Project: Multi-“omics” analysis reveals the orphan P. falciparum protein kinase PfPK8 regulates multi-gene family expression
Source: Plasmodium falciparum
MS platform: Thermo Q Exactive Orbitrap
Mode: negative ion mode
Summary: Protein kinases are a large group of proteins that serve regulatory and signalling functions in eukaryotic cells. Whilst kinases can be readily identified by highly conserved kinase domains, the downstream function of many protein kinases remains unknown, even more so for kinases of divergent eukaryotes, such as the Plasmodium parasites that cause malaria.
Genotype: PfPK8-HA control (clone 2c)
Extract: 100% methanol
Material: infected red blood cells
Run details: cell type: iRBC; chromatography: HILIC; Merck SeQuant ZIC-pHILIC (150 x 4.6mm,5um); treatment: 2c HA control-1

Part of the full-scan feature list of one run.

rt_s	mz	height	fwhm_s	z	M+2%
1707	227.245	2.7e5	16	-	-
1707	255.189	2.4e5	13	-	-
1707	693.494	2.4e5	12	-	-
1707	512.345	2.1e5	14	-	-
1707	112.973	1.9e5	10	-	-
1707	255.135	7.6e4	15	-	-
1707	114.932	6.5e4	18	-	-
1707	154.088	5.5e4	9	-	-
1707	242.140	5.1e4	6	-	-
1707	339.200	4.8e5	28	-	-
1707	169.098	2.5e5	7	-	-
1707	903.666	2.4e5	27	1	-
1707	513.831	2.4e5	11	-	-
1707	659.349	2.1e5	15	-	-
1707	483.320	1.9e5	9	-	-
1707	690.508	1.8e5	11	-	-
1707	1196.892	1.0e5	16	-	-
1707	315.254	9.1e4	15	-	-
1707	529.325	8.5e4	17	-	-
1707	259.191	6.3e4	7	-	-
1707	228.125	5.8e4	5	-	-
1708	680.507	2.8e5	28	-	-
1708	270.183	2.4e5	11	-	-
1708	699.481	2.3e5	6	-	-
1708	309.174	2.1e5	16	-	-
1708	1003.687	1.9e5	18	-	-
1708	112.998	1.8e5	7	-	-
1708	125.072	1.5e5	21	-	-
1708	755.493	9.9e4	29	-	-
1708	267.233	9.4e4	32	-	-
1708	112.833	7.2e4	16	-	-
1709	451.262	3.7e5	11	-	-
1709	242.159	3.0e5	20	-	-
1709	792.552	2.4e5	16	-	-
1709	455.324	2.1e5	15	-	-
1709	677.376	2.0e5	9	-	-
1709	256.167	1.6e5	22	-	-
1709	461.250	1.5e5	28	-	-
1709	327.230	9.5e4	22	-	-
1709	213.171	8.9e4	7	-	-
1709	133.066	8.8e4	9	-	-
1710	227.140	4.6e5	37	-	-
1710	301.239	3.6e5	27	-	-
1710	112.992	2.9e5	5	-	-
1710	481.333	2.0e5	15	-	-
1710	774.531	1.7e5	6	-	-
1710	160.077	6.7e4	8	-	-
1711	743.546	4.3e5	51	-	-
1711	965.666	3.9e5	16	1	-
1711	794.557	3.8e5	53	-	-
1711	595.419	3.5e5	13	1	-
1711	497.335	2.7e5	14	-	-
1711	482.831	2.2e5	13	-	-
1711	214.833	2.1e5	5	-	-
1711	339.229	9.5e4	36	-	-
1711	471.320	7.2e4	13	-	-
1711	340.260	6.7e4	16	-	-
1712	713.474	5.1e5	42	-	-
1712	297.244	4.7e5	16	-	-
1712	749.488	3.0e5	5	-	-
1712	277.217	2.9e5	18	-	-
1712	203.869	2.5e5	21	-	-
1712	378.266	1.6e5	11	-	-
1712	313.238	8.8e4	9	-	-
1712	765.512	7.8e4	9	-	-
1713	273.207	5.1e5	16	-	-
1713	253.217	5.0e5	25	-	-
1713	137.941	2.9e5	31	-	-
1713	255.277	2.7e5	21	-	-
1713	453.307	1.2e5	29	-	-
1713	165.041	8.5e4	7	-	-
1713	283.277	7.5e4	13	-	-
1714	269.212	4.9e5	17	-	-
1714	482.331	4.1e5	7	-	-
1714	299.259	3.1e5	10	-	-
1714	142.124	2.4e5	15	-	-
1714	451.831	2.0e5	8	-	-
1714	295.228	1.6e5	11	-	-
1715	213.186	4.9e5	22	-	-
1715	248.080	3.2e5	17	-	-
1715	778.524	2.6e5	18	-	-
1715	198.060	2.1e5	11	-	-
1715	496.307	1.8e5	11	-	-
1715	159.067	1.6e5	7	-	-
1715	694.496	8.8e4	7	-	-
1715	340.224	7.4e4	8	-	-
1716	468.328	2.0e5	26	-	-
1717	718.534	4.5e5	51	-	-
1717	746.563	4.1e5	58	-	-
1717	451.396	2.9e5	19	-	-
1717	823.588	2.2e5	10	-	-
1717	198.186	2.0e5	13	-	-
1717	229.171	1.9e5	17	-	-
1717	298.156	1.7e5	9	-	-
1717	1196.889	1.5e5	7	-	-
1717	254.221	1.5e5	11	-	-
1717	199.146	1.2e5	14	-	-
1718	225.173	8.7e4	16	-	-
1718	145.123	5.5e4	15	-	-
1719	821.579	1.3e5	5	-	-
1719	989.675	6.5e4	8	-	-
1719	225.185	2.1e5	9	-	-
1719	115.940	1.1e5	13	-	-
1720	768.554	2.1e5	19	-	-
1720	761.483	1.7e5	7	-	-
1720	712.490	1.1e5	7	-	-
1720	811.532	1.1e5	9	-	-
1720	1197.894	1.0e5	17	-	-
1720	1169.864	7.1e4	18	-	-
1721	205.867	2.6e5	9	-	-
1721	820.571	2.0e5	30	-	-
1721	368.226	1.4e5	8	-	-
1721	261.137	1.1e5	9	-	-
1721	793.559	1.0e5	25	-	-
1722	750.546	9.3e4	25	-	-
1723	223.145	5.2e4	14	-	-
1724	112.994	4.8e5	9	-	-
1724	714.473	1.3e5	4	-	-
1724	850.616	7.4e4	4	-	-
1724	227.130	6.7e4	27	-	-
1725	225.115	1.0e5	18	-	-
1726	152.018	8.1e4	7	-	-
1726	876.691	7.5e4	78	-	-
1726	325.213	6.3e4	10	-	-
1727	112.978	4.7e5	7	-	-
1727	214.833	2.2e5	40	-	-
1727	212.835	1.8e5	11	-	-
1727	216.831	1.1e5	4	-	-
1727	371.219	9.3e4	36	-	-
1728	451.382	1.3e5	6	-	-
1728	223.798	1.3e5	4	-	-
1728	435.226	1.1e5	10	-	-
1728	1012.767	9.7e4	65	-	-
1728	127.897	9.5e4	30	-	-
1728	514.244	6.5e4	7	-	-
1729	849.608	9.7e4	63	-	-
1729	774.533	6.9e4	15	-	-
1731	112.998	1.9e5	11	-	-
1731	283.239	1.0e5	9	-	-
1731	113.001	6.7e4	9	-	-
1731	769.558	6.0e4	27	-	-
1732	714.517	1.6e5	12	-	-
1732	767.543	1.2e5	17	-	-
1733	690.508	7.3e4	43	-	-
1733	700.482	5.8e4	13	-	-
1734	1011.763	1.3e5	58	-	-
1734	875.686	1.3e5	133	-	-
1734	714.477	1.0e5	11	-	-
1734	985.748	8.2e4	54	1	-
1734	701.515	6.4e4	18	-	-
1735	149.097	6.0e4	14	-	-
1735	850.616	8.6e4	41	-	-
1735	747.566	5.9e4	34	-	-
1735	885.550	5.5e4	13	-	-
1735	221.800	5.5e4	10	-	-
1738	163.051	1.4e5	24	-	-
1739	828.538	1.3e5	65	-	-
1739	1009.747	5.5e4	25	-	-
1739	255.255	5.2e4	8	-	-
1740	112.972	9.4e4	8	-	-
1740	800.507	8.4e4	72	-	-
1740	163.113	7.1e4	30	-	-
1740	1013.776	6.6e4	58	-	-
1743	100.986	3.0e5	6	-	-
1743	229.110	2.7e5	23	-	-
1743	983.732	5.0e4	37	-	-
1746	112.994	3.5e5	11	-	-
1746	205.833	5.3e4	4	-	-
1748	100.986	3.3e5	7	-	-
1750	120.046	6.0e4	23	-	-
1751	213.115	4.2e5	21	-	-
1751	112.998	8.6e4	7	-	-
1751	132.868	7.3e4	23	-	-
1751	223.798	6.5e4	13	-	-
1751	873.671	5.8e4	99	-	-
1751	134.865	5.4e4	22	-	-
1752	844.511	5.5e4	41	-	-
1754	113.989	3.5e5	29	-	-
1757	112.979	2.5e5	15	-	-
1757	214.118	5.3e4	22	-	-
1759	829.541	6.6e4	57	1	-
1760	112.977	2.9e5	16	-	-
1760	112.999	1.1e5	10	-	-
1761	112.972	1.1e5	15	-	-
1764	112.979	2.2e5	12	-	-
1765	112.977	3.5e5	26	-	-
1765	93.034	1.6e5	16	-	-
1773	112.973	1.2e5	10	-	-
1775	100.986	3.8e5	35	-	-
1776	112.994	3.4e5	19	-	-
1780	150.002	9.0e4	15	-	-
1782	88.040	5.1e4	89	-	-
1790	112.999	9.5e4	9	-	-
1791	112.977	3.4e5	21	-	-
1793	100.986	3.8e5	4	-	-
1793	112.975	1.6e5	5	-	-
1797	100.986	3.7e5	6	-	-
1798	112.996	2.2e5	23	-	-
1799	113.989	3.1e5	40	-	-
1806	100.986	3.7e5	7	-	-
